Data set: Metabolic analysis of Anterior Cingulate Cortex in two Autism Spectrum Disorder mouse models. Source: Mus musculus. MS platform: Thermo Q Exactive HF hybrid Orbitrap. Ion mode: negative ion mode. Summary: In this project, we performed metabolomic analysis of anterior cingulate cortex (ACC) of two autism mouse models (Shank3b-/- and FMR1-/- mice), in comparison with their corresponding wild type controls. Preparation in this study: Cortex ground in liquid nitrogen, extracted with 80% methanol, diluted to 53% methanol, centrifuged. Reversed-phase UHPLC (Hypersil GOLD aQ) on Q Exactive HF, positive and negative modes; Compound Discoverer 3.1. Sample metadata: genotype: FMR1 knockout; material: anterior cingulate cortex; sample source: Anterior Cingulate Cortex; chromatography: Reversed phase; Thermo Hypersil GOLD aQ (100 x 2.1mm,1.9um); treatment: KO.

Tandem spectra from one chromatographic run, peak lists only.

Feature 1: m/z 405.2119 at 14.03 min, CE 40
over 70%: [302.2767 405.2126]
30 to 70%: [240.8842 302.3111 323.1885]

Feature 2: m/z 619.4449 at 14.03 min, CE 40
over 70%: [297.2448]
10 to 30%: [101.9578 159.9059 208.7813 378.3371 478.0580 494.3831]

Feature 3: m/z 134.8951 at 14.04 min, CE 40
over 70%: [134.8951]
up to 10%: [65.9838 99.9263 117.9193 120.9776]

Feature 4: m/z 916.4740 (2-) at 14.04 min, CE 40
over 70%: [916.4651]
30 to 70%: [290.0879]
10 to 30%: [302.2873 311.6984 364.3838 399.4976 432.3810 489.7547 1031.6893 1542.8315 1543.8478]

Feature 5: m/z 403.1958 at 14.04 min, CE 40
over 70%: [321.1919]
30 to 70%: [76.9702 302.2874 303.1816 403.1974]
10 to 30%: [136.1452 156.0269 159.0446 255.9630 292.2558]

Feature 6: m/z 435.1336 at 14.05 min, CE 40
over 70%: [435.1311]
30 to 70%: [265.9381 302.2849 353.2001]
10 to 30%: [121.9209 148.1461 208.7581 223.7865 237.8695 353.7467]

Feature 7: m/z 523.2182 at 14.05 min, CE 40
over 70%: [302.2814 505.2083]
30 to 70%: [116.9294 131.9347 391.2010 418.9717 464.3945]
10 to 30%: [115.9471 217.1245 377.4616]

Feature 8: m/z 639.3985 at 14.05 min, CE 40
over 70%: [395.1768]
30 to 70%: [363.1472]
10 to 30%: [171.1395 299.8186 330.2286 430.6759 628.6577 639.3991]

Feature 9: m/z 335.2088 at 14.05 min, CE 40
over 70%: [335.2085]
30 to 70%: [303.1821]
10 to 30%: [108.9965]
up to 10%: [60.9753 74.9909 76.9703 90.9858 134.9943 136.9735 149.0098 150.9898 161.0102 165.0049 287.1510 303.1414 304.1846 319.1772 321.1929]

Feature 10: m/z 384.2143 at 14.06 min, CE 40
over 70%: [59.0140]
10 to 30%: [60.0173 302.2761]
up to 10%: [302.3157 324.1904]

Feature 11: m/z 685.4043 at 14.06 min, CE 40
over 70%: [381.1599 625.3813]
30 to 70%: [302.2949 363.1483]
10 to 30%: [169.0437 173.1374 406.0655 506.8529]

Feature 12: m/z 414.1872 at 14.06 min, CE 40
over 70%: [168.9633]
30 to 70%: [169.9628]
10 to 30%: [154.9476 155.9482 302.3048 414.1859]
up to 10%: [146.9556 186.9748 216.8519]

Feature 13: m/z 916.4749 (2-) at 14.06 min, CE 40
over 70%: [916.4741]
30 to 70%: [302.2815]
10 to 30%: [290.0888 1064.5211 1542.8550]
up to 10%: [144.0740 228.5436 365.3783 697.0207]

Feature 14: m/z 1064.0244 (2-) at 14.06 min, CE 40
over 70%: [290.0880 302.3015]
30 to 70%: [178.9335 189.9603 199.7861 490.0247 917.9788 1137.6969 1710.4657]

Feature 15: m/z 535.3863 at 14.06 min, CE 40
over 70%: [142.9249 213.1862 302.2777]
30 to 70%: [302.3198 432.6519]
10 to 30%: [55.0732 80.9619 140.9433 164.9937 171.0049 199.9867 400.9904]

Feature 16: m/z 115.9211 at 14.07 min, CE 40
over 70%: [115.9210]
30 to 70%: [99.9261]
up to 10%: [100.9263]

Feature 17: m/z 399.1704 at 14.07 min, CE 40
over 70%: [154.9478]
10 to 30%: [399.1705]
up to 10%: [172.9582 381.1594]

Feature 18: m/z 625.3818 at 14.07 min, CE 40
over 70%: [381.1602]
10 to 30%: [363.1493 625.3832]
up to 10%: [210.9556 233.8079 274.9658 302.2806 314.1576 330.7946 365.1294]

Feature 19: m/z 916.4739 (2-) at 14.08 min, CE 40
over 70%: [916.4799]
30 to 70%: [290.0892]
10 to 30%: [208.4973 302.2874 420.8899 1166.7520 1356.8964 1542.8595 1543.8455]
up to 10%: [370.4196 628.5743 837.1017]

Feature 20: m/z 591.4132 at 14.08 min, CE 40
over 70%: [269.2112]
10 to 30%: [136.0585 225.2232 302.2748]

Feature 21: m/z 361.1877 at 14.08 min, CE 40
over 70%: [93.6560 141.9578 194.6917 353.2808]
30 to 70%: [52.7426]

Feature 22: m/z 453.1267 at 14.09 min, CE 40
over 70%: [116.9289]
30 to 70%: [115.9211 180.8908]
up to 10%: [59.0140 99.9262 100.9340 302.2957 373.1706 453.1248]

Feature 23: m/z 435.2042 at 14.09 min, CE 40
over 70%: [353.2021]
30 to 70%: [96.9605 435.2033]
10 to 30%: [235.1728 237.8701 302.2977 405.1224]

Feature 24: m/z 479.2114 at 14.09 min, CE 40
over 70%: [479.2104]
30 to 70%: [116.9288]
10 to 30%: [87.9140 180.9072 234.9872 302.3028 393.3097]

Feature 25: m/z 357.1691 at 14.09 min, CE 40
over 70%: [302.2911]
30 to 70%: [54.0042 208.8323 273.7245]

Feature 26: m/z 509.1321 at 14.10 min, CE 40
over 70%: [116.9291]
10 to 30%: [266.1508 310.2994 396.1244]

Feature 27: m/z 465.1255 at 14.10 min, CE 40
over 70%: [116.9290 465.1259]
30 to 70%: [251.9222 421.1194]
10 to 30%: [115.9211 142.9247 182.8419 195.8761 217.9231 234.9555 311.1712 403.3605 438.7433]

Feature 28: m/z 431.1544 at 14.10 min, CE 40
over 70%: [116.9293 142.9250 160.9365]
30 to 70%: [431.1543]
10 to 30%: [59.0140 115.0022 239.2910 261.8901 335.9729 343.1407 387.1479]

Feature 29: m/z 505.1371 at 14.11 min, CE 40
over 70%: [505.1370]
30 to 70%: [425.1790]
10 to 30%: [53.0714 57.0850 66.0011 67.8809 69.9629]

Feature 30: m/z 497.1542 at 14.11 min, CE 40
over 70%: [116.9288 180.8906 437.1331]
30 to 70%: [115.9211]
10 to 30%: [239.9076 252.9840 302.2809 455.1459 497.1483]
up to 10%: [88.9609 208.1141 241.8879 243.8661]
